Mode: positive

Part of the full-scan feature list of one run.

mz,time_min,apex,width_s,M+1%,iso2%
111.986,7.78,2.3e1,7,-,-
143.966,7.80,1.5e1,4,-,-
303.881,7.80,8.1e0,3,-,-
113.020,7.80,7.1e0,9,-,-
102.131,7.80,4.1e0,5,-,-
114.073,7.82,7.1e0,4,-,-
111.519,7.83,1.3e1,4,-,-
129.964,7.83,4.2e0,4,-,-
100.016,7.84,7.0e0,3,-,-
117.963,7.85,7.1e0,3,-,-
112.018,7.86,3.8e1,9,-,-
602.353,7.86,1.1e1,5,-,-
156.967,7.86,1.1e1,4,-,-
110.518,7.86,5.1e0,4,-,-
101.078,7.86,4.1e0,2,-,-
145.928,7.87,1.3e1,4,-,-
169.978,7.88,1.6e1,5,-,-
684.272,7.89,1.1e1,4,-,-
249.067,7.89,7.1e0,3,-,-
137.986,7.89,5.1e0,5,-,-
110.019,7.90,3.4e1,27,-,-
607.312,7.90,3.3e1,5,-,-
117.936,7.90,6.1e0,3,-,-
257.229,7.91,2.6e1,4,-,-
565.305,7.91,1.9e1,4,-,-
154.995,7.91,1.7e1,3,-,-
302.251,7.91,1.6e1,3,-,-
143.960,7.91,1.2e1,4,-,-
636.226,7.91,2.6e1,6,-,-
283.241,7.91,2.4e1,5,-,-
100.511,7.91,1.8e1,5,-,-
130.009,7.91,9.4e0,3,-,-
140.956,7.91,5.5e0,5,-,-
155.982,7.91,4.1e0,6,-,-
111.980,7.92,1.7e1,3,-,-
202.966,7.92,4.1e0,3,-,-
109.028,7.93,3.0e0,3,-,-
111.520,7.94,1.3e1,4,-,-
530.300,7.94,7.1e0,3,-,-
303.887,7.95,1.0e1,4,-,-
110.518,7.95,4.1e0,3,-,-
187.971,7.97,5.7e0,6,-,-
547.301,7.99,1.4e1,4,-,-
139.988,7.99,1.4e1,5,-,-
129.956,7.99,5.0e0,9,-,-
550.303,8.00,3.8e1,3,-,-
100.508,8.00,2.7e1,7,-,-
138.970,8.01,4.1e0,2,-,-
160.957,8.01,4.1e0,5,-,-
529.283,8.02,6.1e0,5,-,-
169.980,8.02,1.7e1,9,-,-
115.964,8.02,1.3e1,3,-,-
299.240,8.03,1.8e1,3,-,-
159.970,8.04,1.7e1,8,-,-
147.967,8.04,4.2e0,2,-,-
236.941,8.05,1.4e1,4,-,-
111.986,8.06,2.0e1,9,-,-
112.964,8.06,1.9e1,8,-,-
303.878,8.07,1.2e1,4,-,-
208.939,8.08,7.1e0,4,-,-
200.994,8.08,4.1e0,4,-,-
143.042,8.10,3.0e0,3,-,-
115.968,8.11,1.4e1,3,-,-
154.994,8.12,1.7e1,8,-,-
144.983,8.12,6.1e0,5,-,-
489.167,8.12,4.1e0,4,-,-
101.507,8.12,4.1e0,2,-,-
147.971,8.13,1.1e1,4,-,-
199.179,8.13,5.1e0,4,-,-
176.992,8.13,3.6e0,4,-,-
159.965,8.13,1.7e1,2,-,-
114.974,8.13,1.4e1,4,-,-
223.991,8.13,4.1e0,7,-,-
128.040,8.13,4.1e0,4,-,-
143.957,8.14,1.6e1,3,-,-
153.983,8.14,7.1e0,5,-,-
275.888,8.14,5.1e0,6,-,-
167.977,8.14,4.1e0,6,-,-
165.988,8.16,7.1e0,4,-,-
112.017,8.17,3.9e1,13,-,-
158.007,8.18,1.7e1,6,-,-
110.523,8.18,6.1e0,6,-,-
259.885,8.19,7.1e0,3,-,-
156.964,8.19,7.9e0,4,-,-
147.113,8.19,3.0e0,3,-,-
111.983,8.20,2.2e1,13,-,-
113.016,8.20,1.1e1,5,-,-
143.039,8.21,5.1e0,9,-,-
117.936,8.22,8.1e0,5,-,-
102.013,8.22,7.1e0,4,-,-
124.964,8.22,6.1e0,6,-,-
160.962,8.23,3.0e0,4,-,-
391.284,8.24,5.6e0,4,-,-
229.192,8.24,5.1e0,3,-,-
102.093,8.24,3.0e0,5,-,-
102.507,8.24,3.0e0,5,-,-
141.955,8.25,3.0e1,5,-,-
149.952,8.25,9.1e0,6,-,-
127.965,8.27,4.1e0,11,-,-
158.002,8.28,1.7e1,4,-,-
111.518,8.28,1.4e1,7,-,-
145.965,8.28,8.1e0,5,-,-
236.942,8.30,7.1e0,4,-,-
467.281,8.30,6.1e0,5,-,-
110.524,8.32,9.1e0,4,-,-
112.518,8.32,9.0e0,4,-,-
275.892,8.32,5.1e0,5,-,-
111.521,8.33,1.6e1,7,-,-
169.981,8.33,1.6e1,7,-,-
156.968,8.33,1.5e1,5,-,-
102.034,8.33,1.0e1,3,-,-
199.989,8.33,6.1e0,4,-,-
228.197,8.34,3.8e1,2,-,-
115.966,8.35,2.1e1,6,-,-
100.011,8.35,7.1e0,5,-,-
353.242,8.35,5.1e0,6,-,-
158.148,8.35,5.0e0,3,-,-
274.853,8.36,4.1e0,7,-,-
303.900,8.37,1.1e1,3,-,-
141.962,8.38,4.2e1,10,-,-
366.145,8.38,7.1e0,4,-,-
600.310,8.38,5.1e0,3,-,-
142.960,8.40,5.1e0,6,-,-
155.986,8.40,5.1e0,4,-,-
171.994,8.41,1.8e1,13,-,-
111.521,8.41,1.2e1,6,-,-
178.990,8.41,5.1e0,4,-,-
204.962,8.41,5.1e0,5,-,-
449.287,8.42,4.1e0,3,-,-
167.986,8.43,3.6e0,3,-,-
111.986,8.44,2.9e1,8,-,-
182.978,8.44,1.1e1,5,-,-
126.956,8.44,5.1e0,3,-,-
114.081,8.44,4.1e0,4,-,-
259.890,8.46,4.1e0,4,-,-
114.969,8.46,1.6e1,4,-,-
154.993,8.47,1.9e1,3,-,-
101.072,8.47,7.0e0,6,-,-
109.108,8.47,3.5e0,4,-,-
111.981,8.48,1.8e1,5,-,-
128.029,8.49,5.1e0,3,-,-
199.994,8.50,5.1e0,5,-,-
100.015,8.51,5.1e0,4,-,-
113.064,8.51,5.1e0,3,-,-
129.960,8.51,4.1e0,3,-,-
337.258,8.52,6.1e0,6,-,-
101.068,8.52,5.2e0,3,-,-
111.518,8.53,1.3e1,3,-,-
149.949,8.53,1.1e1,6,-,-
130.013,8.54,7.1e0,4,-,-
112.516,8.56,9.1e0,8,-,-
115.965,8.57,1.7e1,5,-,-
169.981,8.57,1.7e1,4,-,-
143.047,8.57,5.1e0,5,-,-
159.967,8.58,2.1e1,7,-,-
115.958,8.58,1.3e1,5,-,-
127.970,8.58,5.1e0,3,-,-
142.996,8.58,5.1e0,4,-,-
171.997,8.59,1.6e1,7,-,-
147.969,8.59,7.1e0,7,-,-
102.029,8.60,6.1e0,3,-,-
113.016,8.61,1.2e1,5,-,-
130.013,8.62,1.2e1,3,-,-
200.996,8.62,5.1e0,5,-,-
117.968,8.62,4.1e0,7,-,-
265.111,8.63,6.1e0,5,-,-
304.898,8.64,6.1e0,4,-,-
102.130,8.64,4.1e0,5,-,-
223.982,8.67,6.7e0,4,-,-
112.959,8.68,1.3e1,5,-,-
337.274,8.68,1.1e1,4,-,-
143.962,8.68,2.0e1,11,-,-
184.988,8.68,1.7e1,5,-,-
303.895,8.68,1.0e1,4,-,-
145.931,8.68,1.0e1,7,-,-
113.017,8.68,7.1e0,4,-,-
101.010,8.68,5.1e0,4,-,-
110.522,8.68,5.1e0,3,-,-
111.521,8.69,1.5e1,13,-,-
140.957,8.69,8.1e0,10,-,-
153.981,8.70,6.1e0,4,-,-
142.999,8.70,5.0e0,5,-,-
139.987,8.72,1.5e1,5,-,-
111.986,8.74,2.0e1,3,-,-
114.976,8.74,1.4e1,8,-,-
169.981,8.75,2.0e1,5,-,-
111.982,8.76,2.0e1,6,-,-
112.520,8.76,9.1e0,6,-,-
149.031,8.76,5.1e0,5,-,-
476.260,8.77,9.1e0,6,-,-
131.974,8.77,6.1e0,9,-,-
153.987,8.78,8.1e0,5,-,-
171.993,8.79,1.4e1,10,-,-
102.014,8.79,1.1e1,4,-,-
110.019,8.79,3.6e1,22,-,-
275.206,8.80,2.2e1,8,-,-
111.523,8.81,1.6e1,4,-,-
101.508,8.83,5.1e0,7,-,-
174.974,8.84,3.0e0,4,-,-
154.994,8.85,1.7e1,7,-,-
130.009,8.85,1.0e1,5,-,-
112.517,8.85,1.2e1,4,-,-
100.011,8.85,5.1e0,3,-,-
182.190,8.85,4.1e0,5,-,-
536.343,8.86,1.0e1,2,-,-
149.969,8.86,4.1e0,5,-,-
111.984,8.87,2.7e1,10,-,-
102.015,8.87,8.7e0,4,-,-
113.014,8.88,1.4e1,5,-,-
258.890,8.88,1.2e1,8,-,-
182.982,8.89,1.5e1,8,-,-
101.508,8.89,5.1e0,7,-,-
110.520,8.89,5.1e0,5,-,-
102.033,8.90,9.1e0,6,-,-
243.887,8.90,8.1e0,8,-,-
101.071,8.90,7.1e0,7,-,-
293.207,8.90,5.1e0,3,-,-
139.988,8.91,1.7e1,7,-,-
145.930,8.91,1.2e1,5,-,-
303.886,8.93,1.0e1,5,-,-
176.983,8.93,6.1e0,3,-,-
468.279,8.93,3.0e0,4,-,-
199.998,8.94,9.1e0,4,-,-
202.986,8.94,4.1e0,3,-,-
159.967,8.96,1.6e1,6,-,-
113.019,8.96,8.1e0,3,-,-
241.896,8.98,2.1e1,5,-,-
112.521,8.98,9.7e0,3,-,-
142.990,8.98,6.0e0,4,-,-
124.955,8.98,5.0e0,3,-,-
147.974,8.98,4.1e0,4,-,-
100.510,8.99,2.1e1,12,-,-
102.029,8.99,8.1e0,3,-,-
154.991,9.01,2.2e1,4,-,-
111.520,9.01,1.6e1,12,-,-
149.957,9.01,7.1e0,7,-,-
100.012,9.01,7.9e0,6,-,-
476.258,9.01,6.3e0,5,-,-
137.977,9.01,6.1e0,6,-,-
139.994,9.02,1.7e1,3,-,-
171.993,9.02,1.5e1,5,-,-
112.517,9.02,8.8e0,6,-,-
121.066,9.03,3.4e1,11,-,-
115.965,9.03,2.1e1,9,-,-
790.377,9.03,1.3e1,4,-,-
101.507,9.03,6.1e0,5,-,-
117.935,9.04,6.3e0,6,-,-
145.970,9.04,5.1e0,4,-,-
127.969,9.04,5.1e0,5,-,-
156.973,9.05,1.6e1,2,-,-
114.077,9.05,6.5e0,4,-,-
110.521,9.05,5.1e0,7,-,-
130.013,9.06,1.3e1,5,-,-
129.064,9.06,5.1e0,4,-,-
139.987,9.06,1.7e1,5,-,-
419.238,9.07,3.3e1,3,-,-
241.886,9.07,1.8e1,4,-,-
155.983,9.07,6.1e0,4,-,-
111.985,9.08,1.9e1,3,-,-
100.008,9.08,6.1e0,4,-,-
102.131,9.08,5.1e0,10,-,-
110.020,9.09,3.0e1,12,-,-
791.400,9.09,6.1e0,6,-,-
303.884,9.09,5.2e0,5,-,-
147.062,9.09,5.1e0,3,-,-
404.215,9.11,2.9e1,6,-,-
143.964,9.11,1.7e1,6,-,-
112.959,9.11,1.7e1,12,-,-
149.021,9.11,7.1e0,6,-,-
117.967,9.12,7.2e0,6,-,-
204.974,9.12,4.1e0,4,-,-
159.968,9.15,1.5e1,4,-,-
419.230,9.16,2.9e1,6,-,-
267.128,9.16,1.8e1,7,-,-
474.250,9.17,2.2e1,6,-,-
111.524,9.17,1.4e1,8,-,-
140.995,9.17,1.2e1,7,-,-
110.518,9.17,5.1e0,4,-,-
101.011,9.17,4.1e0,9,-,-
171.148,9.19,4.1e0,4,-,-
169.985,9.20,1.6e1,3,-,-
113.017,9.20,1.3e1,2,-,-
149.029,9.20,6.1e0,4,-,-
115.962,9.21,1.7e1,7,-,-
114.972,9.21,1.0e1,5,-,-
100.012,9.21,8.4e0,5,-,-
126.958,9.21,7.3e0,5,-,-
466.228,9.22,1.7e1,5,-,-
241.881,9.22,1.6e1,4,-,-
158.000,9.25,2.2e1,3,-,-
426.124,9.25,4.1e0,4,-,-
121.060,9.26,1.0e1,3,-,-
117.942,9.27,1.3e1,3,-,-
171.990,9.27,1.3e1,7,-,-
185.982,9.27,4.1e0,4,-,-
111.984,9.28,2.4e1,8,-,-
112.519,9.28,1.5e1,9,-,-
114.968,9.28,8.1e0,5,-,-
241.893,9.29,1.7e1,5,-,-
258.888,9.29,1.4e1,3,-,-
113.014,9.31,1.5e1,7,-,-
159.967,9.31,1.4e1,6,-,-
100.010,9.31,6.1e0,3,-,-
102.132,9.32,5.1e0,4,-,-
110.019,9.37,3.0e1,16,-,-
115.968,9.37,1.9e1,9,-,-
176.967,9.37,6.1e0,5,-,-
147.961,9.37,5.1e0,5,-,-
154.993,9.39,1.7e1,6,-,-
110.519,9.39,9.1e0,4,-,-
114.076,9.39,5.1e0,3,-,-
142.961,9.39,5.1e0,4,-,-
124.959,9.39,4.1e0,6,-,-
111.642,9.39,4.1e0,5,-,-
387.181,9.40,9.1e0,3,-,-
111.519,9.42,2.3e1,17,-,-
102.134,9.42,3.0e0,3,-,-
303.885,9.43,8.1e0,6,-,-
223.983,9.43,4.1e0,6,-,-
139.988,9.44,2.6e1,6,-,-
115.965,9.44,1.8e1,3,-,-
101.008,9.44,4.1e0,4,-,-
145.925,9.45,1.3e1,3,-,-
159.968,9.45,1.4e1,4,-,-
112.522,9.45,1.2e1,5,-,-
111.986,9.47,1.8e1,13,-,-
130.006,9.47,1.0e1,8,-,-
101.508,9.47,4.1e0,4,-,-
184.989,9.48,2.1e1,5,-,-
149.933,9.48,4.1e0,2,-,-
140.960,9.49,7.1e0,3,-,-
113.011,9.49,6.1e0,5,-,-
171.993,9.50,1.0e1,6,-,-
127.971,9.51,6.1e0,10,-,-
243.897,9.52,8.1e0,4,-,-
112.519,9.55,8.0e0,3,-,-
111.981,9.56,1.7e1,5,-,-
100.017,9.58,1.1e1,3,-,-
131.968,9.58,6.1e0,4,-,-
275.203,9.60,1.4e1,9,-,-
101.076,9.60,6.1e0,5,-,-
102.129,9.60,5.1e0,4,-,-
265.872,9.60,4.1e0,3,-,-
115.964,9.61,2.0e1,10,-,-
141.006,9.61,9.6e0,5,-,-
124.959,9.61,4.1e0,5,-,-
149.021,9.61,4.1e0,3,-,-
171.160,9.61,3.0e0,4,-,-
127.966,9.61,5.1e0,4,-,-
117.963,9.62,1.3e1,5,-,-
141.959,9.63,3.9e1,13,-,-
115.969,9.64,2.1e1,12,-,-
169.992,9.64,1.3e1,7,-,-
149.937,9.65,4.1e0,4,-,-
184.987,9.66,1.9e1,7,-,-
100.015,9.66,9.1e0,4,-,-
304.896,9.66,4.1e0,5,-,-
140.994,9.67,1.5e1,4,-,-
138.973,9.67,6.1e0,4,-,-
137.961,9.67,3.3e0,4,-,-
113.015,9.68,1.1e1,3,-,-
337.284,9.68,5.1e0,4,-,-
145.932,9.69,2.0e1,2,-,-
109.019,9.69,3.0e0,4,-,-
111.522,9.70,2.0e1,6,-,-
112.960,9.70,1.5e1,8,-,-
100.959,9.70,4.1e0,4,-,-
158.007,9.71,2.3e1,6,-,-
236.941,9.71,8.1e0,6,-,-
111.982,9.72,2.5e1,12,-,-
102.127,9.72,6.1e0,5,-,-
154.980,9.73,1.5e1,3,-,-
124.954,9.73,5.6e0,8,-,-
153.986,9.76,9.5e0,4,-,-
139.027,9.76,4.1e0,6,-,-
114.974,9.78,1.3e1,3,-,-
130.008,9.78,1.1e1,3,-,-
125.982,9.78,9.0e0,5,-,-
112.955,9.78,8.1e0,4,-,-
137.966,9.78,3.2e0,9,-,-
117.938,9.79,6.4e0,8,-,-
110.522,9.80,7.1e0,11,-,-
139.989,9.81,2.3e1,10,-,-
100.011,9.81,1.0e1,8,-,-
113.014,9.82,9.1e0,9,-,-
182.986,9.83,1.7e1,3,-,-
141.960,9.84,4.1e1,5,-,-
158.004,9.84,1.5e1,9,-,-
178.997,9.85,5.1e0,5,-,-
143.956,9.87,1.7e1,4,-,-
145.952,9.87,1.1e1,4,-,-
184.981,9.88,1.6e1,9,-,-
113.018,9.88,1.2e1,6,-,-
112.969,9.88,1.1e1,6,-,-
142.960,9.88,3.2e0,5,-,-
102.033,9.89,8.8e0,7,-,-
130.006,9.89,8.1e0,5,-,-
259.889,9.89,6.1e0,5,-,-
156.968,9.90,1.3e1,5,-,-
153.980,9.90,1.0e1,4,-,-
